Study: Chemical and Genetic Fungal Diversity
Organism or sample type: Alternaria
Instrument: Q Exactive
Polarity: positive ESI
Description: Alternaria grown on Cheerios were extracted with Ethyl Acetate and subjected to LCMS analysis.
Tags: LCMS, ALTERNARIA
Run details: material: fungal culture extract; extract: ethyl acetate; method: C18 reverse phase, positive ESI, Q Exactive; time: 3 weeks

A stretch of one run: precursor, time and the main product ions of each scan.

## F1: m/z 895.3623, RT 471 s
99.080=37
109.028=54
127.039=20
295.057=21
296.064=999
297.070=122
459.176=147

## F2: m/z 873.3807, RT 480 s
202.062=63
231.065=77
244.218=85
274.083=483
275.091=999
276.094=75
313.070=286
341.065=59
355.080=64
557.288=80

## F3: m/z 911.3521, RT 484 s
275.091=48
295.057=33
296.065=999
297.070=246
312.038=264
393.057=68
459.176=196
460.180=37
475.150=72
637.272=72

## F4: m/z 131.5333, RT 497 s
86.096=265
87.004=206
88.004=700
89.002=137
97.009=581
98.007=108
110.020=121
111.020=999
112.018=237
115.964=185

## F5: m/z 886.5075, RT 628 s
81.070=35
111.044=38
119.085=999
120.089=82
129.054=39
133.064=68
135.080=44
229.001=73
427.250=344
428.252=102

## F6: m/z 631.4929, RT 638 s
362.187=133
418.249=387
419.253=76
474.312=999
475.315=216
530.374=414
531.378=104
586.436=341
587.440=94
631.488=106

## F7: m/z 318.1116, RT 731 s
236.057=49
254.068=111
272.080=999
273.084=62
277.085=82
290.090=280
295.096=375
296.099=33
313.106=50
318.112=112

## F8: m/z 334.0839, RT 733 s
158.973=110
252.030=87
270.042=761
287.056=85
288.052=846
289.056=65
293.058=999
294.061=81
311.068=247
334.084=407

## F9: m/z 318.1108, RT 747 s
215.901=111
244.859=229
253.880=246
254.069=115
254.844=230
272.080=999
272.854=544
276.896=192
290.090=300
295.096=175
